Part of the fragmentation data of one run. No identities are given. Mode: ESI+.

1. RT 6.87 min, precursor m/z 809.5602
91.055 1
99.043 1
147.121 1
171.125 1
285.108 1
303.011 1
338.040 1
495.215 1
591.357 1
624.269 1
640.993 1
645.036 1
694.439 1
745.716 1
790.556 1
805.512 1
805.607 1
806.509 1
807.479 1
807.555 1
807.681 1
809.561 100

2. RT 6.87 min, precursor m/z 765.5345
89.059 2
105.075 1
184.071 1
189.118 1
231.053 1
270.318 1
294.209 1
316.859 1
364.117 1
372.242 1
404.198 1
464.213 1
484.398 1
497.980 1
534.228 1
686.071 1
746.446 1
761.512 1
763.413 1
763.473 1
763.525 1
765.534 100

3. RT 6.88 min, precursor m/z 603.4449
131.071 3
169.196 5
177.113 8
207.012 3
233.154 3
277.091 5
316.928 3
366.252 3
396.278 3
570.355 4
573.375 3
578.315 3
578.844 4
586.332 3
595.341 3
599.891 37
600.340 6
600.390 10
600.444 4
600.889 3
601.405 9
603.444 100

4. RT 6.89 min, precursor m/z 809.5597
89.059 1
195.108 1
250.891 1
259.030 1
271.047 1
281.037 1
320.172 1
381.225 1
420.333 1
433.316 1
543.271 1
549.327 1
582.349 1
606.901 1
614.340 1
629.482 1
775.484 1
805.419 1
805.589 1
806.460 1
806.573 1
809.560 100

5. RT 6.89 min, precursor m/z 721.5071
120.078 1
184.076 1
211.112 1
218.077 1
222.147 1
281.014 1
295.033 1
295.125 1
391.318 1
393.282 1
465.292 1
465.779 1
521.376 1
556.325 1
631.395 1
635.920 1
676.062 1
682.246 1
719.399 1
719.446 1
719.491 1
721.508 100

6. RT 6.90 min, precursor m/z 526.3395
89.059 4
113.057 4
124.081 2
133.043 2
133.085 5
155.102 3
166.101 3
195.129 2
221.141 6
233.137 3
254.149 3
276.153 3
341.311 3
352.727 2
466.427 2
494.544 2
505.814 2
507.268 2
515.347 5
515.389 3
515.823 2
526.341 100

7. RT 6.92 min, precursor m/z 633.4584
89.058 2
133.089 2
145.081 1
150.061 1
157.100 1
198.091 1
209.131 1
236.155 1
256.813 2
308.192 1
394.785 1
460.301 1
505.328 1
544.435 1
577.366 1
577.852 1
599.899 1
619.793 1
629.902 2
630.415 1
631.437 2
633.454 100

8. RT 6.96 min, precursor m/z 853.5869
184.075 1
765.541 1
807.996 1
821.156 1
849.494 1
849.638 1
851.450 1
851.520 1
851.575 1
853.585 100

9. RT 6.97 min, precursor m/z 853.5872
135.082 1
177.112 1
184.073 1
464.315 1
621.975 1
849.627 2
850.639 1
851.554 2
853.587 100

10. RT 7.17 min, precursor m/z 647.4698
102.067 2
139.075 2
184.210 1
235.151 2
239.168 1
240.882 1
271.169 2
271.268 1
342.211 1
374.248 2
403.154 1
451.252 1
467.308 1
590.689 2
613.379 1
644.016 3
644.444 2
645.422 3
645.467 3
645.510 2
645.625 1
647.472 100

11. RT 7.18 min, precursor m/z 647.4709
123.121 1
127.074 1
158.019 1
165.094 2
205.121 3
271.265 1
315.313 1
474.330 1
497.296 1
509.394 1
514.236 1
533.369 2
585.417 2
599.482 1
604.269 1
628.471 1
629.490 1
644.018 5
644.435 4
645.009 2
645.453 5
647.469 100

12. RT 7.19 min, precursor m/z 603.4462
177.111 2
206.122 1
229.095 1
270.985 2
315.287 1
316.265 1
319.190 1
333.178 2
367.868 1
387.342 2
469.064 1
475.341 1
545.298 2
558.780 1
559.283 2
560.870 1
570.358 2
571.434 1
583.372 2
600.394 2
601.395 2
603.448 100

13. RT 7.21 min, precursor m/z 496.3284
85.099 8
133.084 9
146.075 8
169.118 5
177.102 6
213.014 6
215.190 7
232.091 6
237.189 6
245.107 6
283.250 5
285.277 5
310.928 8
328.213 5
381.175 8
414.297 6
477.828 7
479.392 9
493.809 12
496.330 100

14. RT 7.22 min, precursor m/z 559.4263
89.056 47
91.079 67
105.089 65
161.097 86
163.110 60
184.223 63
201.100 67
231.095 44
265.173 51
279.185 63
369.247 70
377.210 49
467.994 58
474.813 53
525.162 65
525.336 56
526.340 72
543.363 47
551.368 72
556.380 65
557.379 100
557.657 49

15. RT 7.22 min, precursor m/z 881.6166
188.011 4
236.975 3
241.063 3
323.711 3
327.251 3
349.271 3
379.006 3
427.366 4
430.081 4
445.195 3
452.310 4
467.316 3
467.354 4
507.415 3
577.358 3
630.594 3
658.784 3
693.443 3
827.516 3
843.719 3
878.538 3
881.618 100

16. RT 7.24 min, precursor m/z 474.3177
89.057 6
100.120 7
107.048 7
107.084 12
127.114 8
127.147 6
181.129 5
221.070 8
271.203 6
277.108 11
279.175 10
283.172 12
291.266 7
343.266 11
379.173 10
395.331 9
411.362 6
465.308 7
471.363 44
472.077 7
472.368 17
474.317 100

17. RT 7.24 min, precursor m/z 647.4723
199.095 1
201.163 2
203.050 2
233.066 1
247.049 1
325.270 2
377.945 1
387.025 1
396.350 2
493.319 2
562.883 1
579.114 1
626.569 1
629.368 1
633.056 2
643.882 1
644.014 3
644.354 1
644.404 2
644.486 4
645.460 1
647.472 100

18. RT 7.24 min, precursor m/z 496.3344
87.044 6
90.063 10
103.076 8
133.086 8
135.106 6
166.091 6
173.082 8
197.111 8
301.154 5
311.204 6
314.212 5
339.109 6
369.309 6
403.329 5
411.229 6
411.708 7
439.154 5
442.174 5
467.295 5
493.835 7
493.860 6
496.329 100

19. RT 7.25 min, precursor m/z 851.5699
104.105 4
113.004 3
135.079 3
173.133 5
233.016 3
243.143 3
284.272 3
301.254 3
373.218 3
413.063 4
572.343 3
667.462 3
674.406 3
683.321 4
693.440 3
737.574 3
818.518 4
831.459 3
848.663 3
849.024 3
849.561 4
851.575 100

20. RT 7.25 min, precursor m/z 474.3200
90.051 5
109.044 6
132.071 6
149.129 9
163.206 7
178.123 6
188.122 7
227.237 6
261.158 5
305.187 6
359.221 7
371.285 5
415.313 7
429.230 5
431.050 7
431.794 6
468.332 7
471.365 55
471.418 6
472.331 5
472.370 20
474.317 100

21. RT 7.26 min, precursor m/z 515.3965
123.080 3
177.095 3
212.896 2
256.822 3
260.102 2
283.262 2
377.220 2
385.136 2
394.996 2
453.001 4
456.197 2
459.343 2
464.834 3
489.330 3
513.371 4
515.392 100

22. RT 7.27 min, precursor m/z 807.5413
89.059 3
175.146 4
184.075 10
268.898 3
291.218 3
293.174 3
420.279 3
421.281 4
426.227 3
439.309 3
496.324 3
526.281 3
551.280 3
607.412 4
620.538 3
633.231 4
648.019 3
723.426 3
804.517 5
805.531 4
805.604 5
807.545 100

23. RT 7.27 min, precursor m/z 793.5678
82.945 3
127.111 2
239.160 2
265.252 4
283.013 2
321.219 4
442.992 3
444.365 3
457.339 3
459.251 2
482.163 3
524.952 3
621.389 3
730.159 4
735.533 2
758.084 4
789.506 3
790.524 3
790.601 3
791.525 3
791.564 4
793.561 100

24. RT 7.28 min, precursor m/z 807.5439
184.074 8
238.179 3
264.093 3
267.174 3
338.124 2
343.198 2
354.200 2
437.230 2
477.994 2
489.131 2
515.213 2
541.315 2
551.295 2
554.289 2
563.291 2
575.079 4
593.363 3
708.469 3
766.591 2
805.498 3
805.558 2
807.547 100

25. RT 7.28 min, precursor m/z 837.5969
197.097 3
236.118 4
239.082 2
254.079 2
260.056 3
263.198 4
275.055 3
371.202 2
388.263 2
409.267 3
429.249 3
443.296 2
526.499 3
527.288 2
537.354 4
541.364 3
545.308 2
655.612 3
748.398 2
786.523 3
833.569 5
837.594 100

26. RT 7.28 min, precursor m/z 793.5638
221.153 2
241.153 2
307.049 2
307.218 4
329.310 3
423.268 2
423.309 3
441.488 3
518.329 2
540.354 3
653.788 2
679.956 3
691.929 3
711.452 4
717.354 2
735.516 2
743.519 3
760.523 3
791.406 4
791.485 2
791.547 4
793.565 100

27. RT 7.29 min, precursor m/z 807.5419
184.072 14
205.026 4
226.146 4
238.927 4
263.130 3
264.887 3
268.071 3
291.190 4
297.241 4
333.189 3
367.038 3
378.190 3
407.187 3
412.147 3
426.328 3
471.809 3
561.402 4
619.551 3
649.445 3
804.833 4
805.528 4
807.544 100

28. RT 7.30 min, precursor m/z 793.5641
79.055 2
144.093 2
168.967 2
173.096 2
184.075 5
349.959 2
389.039 3
405.753 2
451.325 2
460.221 2
481.304 2
541.263 2
573.090 2
628.525 2
629.439 2
742.489 2
760.350 2
789.519 2
790.638 2
790.911 2
791.546 3
793.563 100

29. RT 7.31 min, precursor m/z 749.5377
82.951 2
173.079 2
184.080 2
267.193 4
275.200 2
313.272 2
333.203 2
358.120 2
419.242 2
442.214 2
459.298 2
461.229 2
519.259 2
564.093 2
688.917 2
690.524 2
746.417 2
746.494 2
746.941 2
747.078 2
747.524 6
749.539 100

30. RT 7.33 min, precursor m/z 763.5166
89.059 2
133.089 2
184.076 2
258.039 3
284.275 3
339.983 2
483.242 2
491.315 2
501.171 2
504.822 2
507.276 3
569.029 2
577.517 2
580.541 2
603.405 1
620.446 2
664.007 2
708.438 2
759.502 2
760.482 6
760.570 2
763.519 100
